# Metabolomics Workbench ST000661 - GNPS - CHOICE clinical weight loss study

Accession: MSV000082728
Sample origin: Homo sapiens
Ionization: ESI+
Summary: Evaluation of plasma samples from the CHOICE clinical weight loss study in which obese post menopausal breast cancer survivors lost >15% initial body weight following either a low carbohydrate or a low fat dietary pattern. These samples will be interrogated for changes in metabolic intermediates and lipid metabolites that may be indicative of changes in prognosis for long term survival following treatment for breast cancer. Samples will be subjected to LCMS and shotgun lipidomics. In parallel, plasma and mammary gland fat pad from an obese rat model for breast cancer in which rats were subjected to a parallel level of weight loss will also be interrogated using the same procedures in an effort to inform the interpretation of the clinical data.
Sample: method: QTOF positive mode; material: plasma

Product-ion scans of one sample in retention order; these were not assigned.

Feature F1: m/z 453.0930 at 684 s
m=217.018;h=0.32
m=259.065;h=1.00
m=453.096;h=0.27

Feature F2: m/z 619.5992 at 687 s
m=57.073;h=0.01
m=71.090;h=0.02
m=125.146;h=0.01
m=141.166;h=0.01
m=619.603;h=1.00

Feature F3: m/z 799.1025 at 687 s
m=217.018;h=0.49
m=393.038;h=0.03
m=411.047;h=1.00
m=587.058;h=0.07
m=605.078;h=0.28
m=781.079;h=0.02
m=799.107;h=0.11

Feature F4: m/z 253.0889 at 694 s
m=59.064;h=0.43
m=88.939;h=0.03
m=114.953;h=0.03
m=116.969;h=0.78
m=134.979;h=0.06
m=152.989;h=0.03
m=195.036;h=1.00
m=253.090;h=0.09

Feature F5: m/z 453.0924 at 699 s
m=217.018;h=0.31
m=259.065;h=1.00
m=453.095;h=0.27

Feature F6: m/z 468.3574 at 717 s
m=106.054;h=0.03
m=159.045;h=0.04
m=189.056;h=0.04
m=202.062;h=0.08
m=202.067;h=0.02
m=217.021;h=0.05
m=271.127;h=0.04
m=274.116;h=0.01
m=385.983;h=0.02
m=425.342;h=0.27
m=468.358;h=1.00

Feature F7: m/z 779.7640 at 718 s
m=193.018;h=0.01
m=221.048;h=0.04
m=222.048;h=0.02
m=370.362;h=0.01
m=462.298;h=0.02
m=473.325;h=0.02
m=474.331;h=0.08
m=490.333;h=0.01
m=491.349;h=0.01
m=492.337;h=0.02
m=720.546;h=0.01
m=726.600;h=0.04
m=743.445;h=0.04
m=743.471;h=0.02
m=744.624;h=0.29
m=762.637;h=0.01
m=777.304;h=0.01
m=779.762;h=1.00

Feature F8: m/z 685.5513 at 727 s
m=317.209;h=0.10
m=570.405;h=0.01
m=581.545;h=0.01
m=685.553;h=1.00

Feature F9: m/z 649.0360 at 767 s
m=239.000;h=0.25
m=352.871;h=0.02
m=433.024;h=0.01
m=453.982;h=0.01
m=455.011;h=1.00
m=479.068;h=0.02
m=561.067;h=0.01
m=588.956;h=0.01
m=604.999;h=0.01
m=605.062;h=0.01
m=630.991;h=0.10
m=649.035;h=0.17

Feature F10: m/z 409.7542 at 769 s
m=215.006;h=0.36
m=217.016;h=1.00
m=217.039;h=0.05

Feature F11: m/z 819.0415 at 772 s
m=217.018;h=0.03
m=350.992;h=0.01
m=393.036;h=0.36
m=431.007;h=0.06
m=448.994;h=0.03
m=561.138;h=0.01
m=582.964;h=0.01
m=603.028;h=0.03
m=607.024;h=0.10
m=624.980;h=0.02
m=625.034;h=0.11
m=626.998;h=0.01
m=758.915;h=0.01
m=801.053;h=0.08
m=816.475;h=0.01
m=819.042;h=1.00

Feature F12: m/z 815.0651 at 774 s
m=146.873;h=0.01
m=232.985;h=0.02
m=324.907;h=0.04
m=340.902;h=0.01
m=427.012;h=0.57
m=445.022;h=0.04
m=500.925;h=0.01
m=516.920;h=0.01
m=560.981;h=0.01
m=603.029;h=1.00
m=621.041;h=1.00
m=797.059;h=0.68
m=815.070;h=0.50

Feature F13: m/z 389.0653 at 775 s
m=116.969;h=0.30
m=134.979;h=0.05
m=152.989;h=0.02
m=195.037;h=1.00
m=329.008;h=0.02
m=371.055;h=0.20
m=389.065;h=0.08

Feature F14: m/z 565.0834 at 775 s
m=116.968;h=0.03
m=184.860;h=0.02
m=195.037;h=0.28
m=268.951;h=0.03
m=295.003;h=0.01
m=310.999;h=0.06
m=329.007;h=0.13
m=353.048;h=0.02
m=371.054;h=1.00
m=565.083;h=0.17

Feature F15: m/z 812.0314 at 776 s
m=353.041;h=0.02
m=441.987;h=0.16
m=515.895;h=0.05
m=531.895;h=0.05
m=533.910;h=0.02
m=575.955;h=0.04
m=618.006;h=1.00
m=812.035;h=0.35

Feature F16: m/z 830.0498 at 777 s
m=441.991;h=0.26
m=515.900;h=0.03
m=575.970;h=0.02
m=618.008;h=1.00
m=636.014;h=0.16
m=812.031;h=0.61
m=830.040;h=0.05

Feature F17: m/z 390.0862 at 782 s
m=116.969;h=0.40
m=117.972;h=0.14
m=134.979;h=0.05
m=135.984;h=0.01
m=152.989;h=0.03
m=195.036;h=1.00
m=196.039;h=1.00
m=329.009;h=0.01
m=330.012;h=0.03
m=372.058;h=0.50

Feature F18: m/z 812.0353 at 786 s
m=339.883;h=0.01
m=355.879;h=0.01
m=441.987;h=0.12
m=515.897;h=0.04
m=531.894;h=0.02
m=575.963;h=0.03
m=618.005;h=1.00
m=812.033;h=0.26

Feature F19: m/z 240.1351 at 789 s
m=84.082;h=0.02
m=85.041;h=0.28
m=98.977;h=0.05
m=116.967;h=0.07
m=127.087;h=0.70
m=149.027;h=0.03
m=158.014;h=0.05
m=164.080;h=0.02
m=195.036;h=0.15
m=195.123;h=0.02
m=198.087;h=0.11
m=198.120;h=0.01
m=198.153;h=0.03
m=240.135;h=1.00

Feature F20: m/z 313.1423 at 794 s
m=91.056;h=1.00
m=118.087;h=0.31
m=119.090;h=0.46
m=149.024;h=0.98
m=205.085;h=0.39
m=239.070;h=0.02
m=313.144;h=0.46

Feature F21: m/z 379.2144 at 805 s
m=101.061;h=0.12
m=116.972;h=0.04
m=149.024;h=1.00
m=154.933;h=0.05
m=195.034;h=0.11
m=195.043;h=0.05
m=196.944;h=0.04
m=214.953;h=0.18
m=249.078;h=0.13
m=256.978;h=0.06
m=257.000;h=0.05
m=257.969;h=0.05
m=258.951;h=0.07
m=261.147;h=0.07
m=296.127;h=0.04
m=297.008;h=0.06
m=319.003;h=0.06
m=337.188;h=0.05

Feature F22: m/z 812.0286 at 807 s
m=339.890;h=0.03
m=353.047;h=0.02
m=441.990;h=0.11
m=515.891;h=0.03
m=515.906;h=0.02
m=531.894;h=0.06
m=575.964;h=0.03
m=618.004;h=1.00
m=618.173;h=0.02
m=622.823;h=0.04
m=635.153;h=0.02
m=749.891;h=0.04
m=751.795;h=0.07
m=751.824;h=0.02
m=751.886;h=0.02
m=751.971;h=0.02
m=793.835;h=0.02
m=812.031;h=0.37
